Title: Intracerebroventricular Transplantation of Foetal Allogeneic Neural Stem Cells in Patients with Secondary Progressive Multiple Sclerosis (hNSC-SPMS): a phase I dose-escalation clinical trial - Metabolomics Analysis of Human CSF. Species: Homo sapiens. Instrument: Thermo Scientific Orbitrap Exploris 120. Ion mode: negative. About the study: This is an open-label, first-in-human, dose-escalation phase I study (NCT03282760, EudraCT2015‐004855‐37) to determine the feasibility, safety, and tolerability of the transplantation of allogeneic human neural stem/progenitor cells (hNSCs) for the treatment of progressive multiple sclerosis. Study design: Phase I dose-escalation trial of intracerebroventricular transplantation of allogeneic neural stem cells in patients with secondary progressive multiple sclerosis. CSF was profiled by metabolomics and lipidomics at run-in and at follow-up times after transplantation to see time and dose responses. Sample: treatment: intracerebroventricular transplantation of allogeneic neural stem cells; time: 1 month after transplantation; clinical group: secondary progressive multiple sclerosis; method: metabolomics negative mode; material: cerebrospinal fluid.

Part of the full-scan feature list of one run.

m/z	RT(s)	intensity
702.516	138	2.4e5
283.050	138	2.3e5
377.093	138	1.9e5
277.184	138	1.7e5
933.130	138	1.6e5
743.084	138	1.4e5
875.493	138	1.3e5
444.245	138	1.3e5
277.033	138	1.0e5
98.949	138	9.6e4
688.144	138	1.3e6
485.020	138	8.0e5
715.126	138	7.3e5
123.902	138	5.2e5
717.124	138	4.2e5
929.133	138	4.2e5
136.863	138	2.7e5
869.611	138	2.5e5
594.375	138	2.3e5
580.364	138	2.2e5
639.128	138	2.0e5
524.062	138	2.0e5
256.236	138	1.8e5
470.261	138	1.6e5
300.080	138	1.3e5
813.547	138	1.2e5
271.228	139	5.0e5
840.574	139	2.0e5
129.056	139	1.2e5
429.180	139	9.7e4
366.218	139	3.4e5
732.116	139	1.6e5
118.933	139	8.9e5
669.121	139	8.1e5
705.097	139	5.5e5
269.212	139	4.4e5
377.039	139	3.8e5
707.094	139	3.6e5
275.036	139	1.5e5
392.318	139	1.3e5
383.175	139	1.3e5
850.491	139	1.0e5
597.368	139	9.2e4
132.868	140	1.1e6
368.265	140	2.1e5
426.187	140	1.6e5
947.181	140	1.2e5
115.040	140	1.1e5
597.081	140	6.7e4
499.072	140	1.1e6
463.095	140	4.3e5
136.863	140	3.5e5
502.069	140	2.2e5
447.081	140	1.5e5
512.039	140	1.4e5
157.123	140	1.3e5
367.161	140	1.1e5
842.591	140	9.2e4
118.016	140	8.7e4
445.085	140	8.0e5
333.138	140	2.6e5
197.155	140	2.4e5
535.414	140	1.0e5
291.200	140	7.9e4
185.155	140	1.2e6
593.874	140	1.9e5
367.222	140	1.5e5
298.156	140	1.0e5
525.041	140	9.1e4
279.164	140	8.4e4
137.892	140	8.4e4
361.278	140	7.0e4
112.988	141	2.0e5
84.951	141	1.5e5
714.508	141	1.2e5
405.304	141	1.2e5
146.912	141	1.1e5
299.099	141	8.4e4
367.270	141	7.2e4
485.020	141	8.1e5
507.031	141	6.4e5
333.228	141	5.7e5
487.017	141	4.6e5
509.065	141	3.8e5
930.133	141	3.1e5
180.034	141	1.8e5
355.249	141	1.2e5
392.317	141	1.0e5
359.011	141	1.0e5
779.564	141	9.7e4
429.214	141	9.5e4
437.079	141	8.6e4
345.168	141	8.4e4
828.575	141	6.5e4
449.098	141	8.4e5
413.016	141	6.6e5
65.015	141	6.0e5
435.082	141	5.0e5
91.021	141	4.7e5
436.041	141	4.6e5
357.014	141	4.0e5
392.309	141	3.0e5
160.937	141	2.3e5
803.161	141	2.2e5
293.179	141	1.7e5
340.203	141	1.4e5
926.522	141	1.3e5
391.125	141	1.1e5
403.307	141	9.4e4
581.049	141	9.3e4
497.093	141	8.4e4
187.098	141	7.0e4
408.269	141	6.5e4
325.184	141	1.0e6
439.069	141	5.2e5
789.145	141	5.1e5
82.954	141	4.6e5
649.089	141	3.2e5
536.381	141	2.5e5
358.013	141	1.8e5
418.344	141	1.6e5
237.044	141	1.4e5
876.506	141	1.4e5
653.089	141	1.2e5
587.339	141	1.2e5
670.176	141	1.2e5
441.263	141	1.1e5
654.086	141	1.1e5
764.524	141	9.3e4
285.083	141	8.8e4
127.897	141	8.4e4
168.989	141	7.5e4
844.563	141	7.3e4
806.135	142	7.0e5
389.040	142	5.6e5
515.067	142	3.7e5
327.094	142	2.4e5
655.159	142	2.1e5
329.288	142	1.5e5
443.242	142	5.5e5
515.450	142	3.6e5
412.171	142	1.1e5
509.010	142	8.8e4
522.083	142	6.7e4
519.104	142	1.2e6
645.130	142	6.6e5
297.153	142	5.0e5
559.039	142	4.4e5
407.266	142	3.9e5
297.244	142	2.2e5
473.385	142	1.9e5
722.128	142	1.0e5
673.150	142	9.8e4
71.014	142	8.7e4
883.083	142	8.1e4
161.914	142	7.7e4
509.362	142	1.3e6
132.868	142	1.3e6
300.026	142	5.0e5
301.023	142	3.4e5
431.302	142	2.7e5
525.201	142	1.5e5
485.271	142	1.3e5
255.088	142	1.0e5
635.037	143	5.3e5
599.060	143	5.0e5
248.080	143	4.4e5
512.362	143	1.7e5
445.113	143	1.2e5
855.595	143	1.0e5
257.212	143	9.8e4
133.992	143	9.7e4
657.158	143	7.0e4
409.273	143	7.5e5
595.102	143	7.1e5
433.317	143	6.8e5
419.302	143	4.7e5
507.122	143	1.1e5
87.009	143	3.4e5
226.062	144	1.3e6
74.991	144	9.8e5
450.093	144	9.3e5
169.034	144	8.7e5
99.926	144	6.7e5
167.020	144	3.1e5
125.900	144	2.6e5
282.995	144	2.5e5
359.048	144	2.3e5
74.990	144	2.2e5
119.933	144	2.2e5
859.091	144	4.0e5
201.957	144	3.4e5
212.046	144	1.8e5
407.257	144	7.2e5
159.066	144	1.4e5
132.900	144	1.3e5
126.936	144	1.1e5
92.022	144	4.3e5
160.937	144	2.8e5
393.105	144	1.5e5
581.031	145	8.1e5
445.085	145	7.3e5
302.005	145	6.9e5
466.091	145	3.4e5
523.116	145	1.2e6
316.079	145	5.9e5
583.029	145	4.4e5
495.049	145	9.3e5
581.104	145	8.4e5
540.094	145	6.3e5
467.054	145	4.3e5
453.037	145	3.8e5
93.001	145	2.7e5
525.077	145	2.6e5
726.178	145	1.9e5
463.113	145	1.0e6
539.093	145	9.9e5
437.025	145	6.6e5
451.095	145	3.4e5
243.053	145	2.7e5
662.056	145	2.5e5
387.061	146	3.9e5
125.900	146	2.6e5
134.047	146	1.4e5
136.863	146	4.3e5
655.068	146	2.7e5
445.239	146	2.6e5
896.154	146	2.4e5
771.189	146	2.4e5
797.127	146	1.4e5
743.193	146	1.2e6
92.022	146	1.1e6
74.991	146	9.1e5
745.118	146	8.1e5
407.257	146	7.7e5
505.052	146	7.1e5
317.072	146	6.6e5
167.040	146	5.9e5
781.095	146	4.9e5
421.309	146	3.7e5
409.273	146	3.3e5
742.540	146	3.0e5
787.052	146	2.9e5
507.122	146	2.9e5
165.019	146	2.9e5
773.204	146	2.7e5
512.362	146	2.4e5
860.091	146	2.4e5
446.357	146	2.2e5
507.049	146	2.1e5
954.123	146	2.0e5
822.117	146	1.5e5
250.145	147	1.3e6
638.034	147	6.8e5
300.026	147	5.7e5
241.039	147	5.4e5
300.043	147	4.3e5
661.025	147	3.1e5
766.539	147	2.8e5
125.900	147	2.3e5
716.996	147	2.2e5
656.069	147	2.0e5
74.990	147	1.8e5
932.131	147	1.7e5
309.174	147	1.6e5
672.100	147	1.4e5
159.939	147	1.2e6
134.865	147	7.6e5
317.055	147	2.1e5
493.070	147	3.9e5
433.012	147	3.0e5
433.066	147	1.1e6
573.091	147	1.0e6
731.067	147	1.0e6
523.062	147	7.3e5
228.966	147	6.1e5
445.354	147	6.1e5
136.863	147	5.2e5
302.005	147	4.9e5
523.116	147	4.8e5
581.031	147	4.6e5
483.041	147	4.2e5
503.066	147	4.0e5
858.093	147	3.8e5
303.003	147	3.4e5
419.051	147	2.2e5
569.068	147	1.7e5
655.159	147	1.1e5
535.402	147	1.0e5
857.093	148	3.8e5
431.338	148	3.5e5
84.951	148	1.5e5
861.090	148	1.4e5
255.088	148	8.6e4
431.301	148	7.3e5
417.286	148	5.7e5
859.091	148	4.2e5
613.075	148	1.3e5
926.521	148	1.1e5
121.030	148	9.7e4
506.051	148	2.7e5
930.134	148	2.4e5
633.057	148	2.4e5
118.016	148	1.1e5
66.010	148	9.2e4
179.056	148	8.5e4
529.466	148	5.3e5
299.259	148	5.2e5
425.185	148	4.7e5
536.381	148	2.2e5
367.269	148	7.3e4
366.223	149	4.2e5
431.033	149	2.8e5
293.179	149	1.5e5
810.529	149	1.4e5
508.031	149	1.1e5
469.283	149	1.1e5
477.129	149	1.6e5
392.317	149	1.1e5
311.169	149	1.2e6
427.067	149	7.1e5
316.057	149	4.9e5
371.066	149	3.6e5
301.041	149	2.6e5
785.054	149	2.3e5
787.052	149	2.2e5
660.028	149	2.0e5
125.900	149	1.8e5
587.339	149	1.2e5
563.033	149	1.0e5
872.164	149	1.0e5
279.164	149	1.0e5
877.509	149	9.8e4
224.803	149	9.6e4
462.116	149	8.2e4
791.542	149	7.6e4
450.093	149	4.9e5
375.025	149	3.2e5
306.201	149	3.0e5
775.202	149	2.5e5
357.068	149	2.5e5
463.113	149	2.1e5
444.245	149	1.3e5
593.122	149	1.2e5
146.912	149	1.2e5
779.564	149	1.0e5
509.010	149	9.3e4
144.923	149	9.3e4
583.083	149	8.8e4
611.384	149	8.8e4
367.222	149	8.1e4
403.325	150	2.2e5
467.123	150	1.7e5
378.294	150	1.5e5
430.103	150	1.4e5
147.959	150	1.3e5
831.595	150	1.2e5
435.108	150	1.0e5
405.304	150	9.0e4
839.563	150	8.8e4
147.947	150	7.8e4
68.996	150	3.8e5
349.055	150	2.2e5
451.057	150	2.1e5
306.197	150	1.7e5
436.100	150	1.5e5
140.986	150	1.4e5
417.322	150	1.4e5
820.137	150	8.3e4
445.085	150	6.6e5
269.212	150	1.7e5
565.109	150	1.5e5
840.575	150	1.1e5
793.558	150	1.0e5
902.522	150	9.9e4
157.123	150	7.0e4
747.566	150	6.6e4
149.061	150	6.4e4
519.391	151	9.8e5
357.014	151	9.3e5
559.039	151	6.7e5
487.034	151	4.5e5
510.060	151	4.5e5
271.228	151	3.4e5
579.125	151	3.1e5
672.149	151	2.8e5
352.207	151	2.7e5
392.309	151	2.4e5
701.513	151	2.2e5
723.109	151	2.1e5
888.624	151	1.9e5
523.097	151	1.5e5
132.900	151	1.3e5
715.126	151	1.2e5
429.214	151	1.2e5
470.261	151	1.1e5
284.268	151	9.5e4
537.095	151	8.8e4
207.106	151	8.4e4
927.524	151	7.6e4
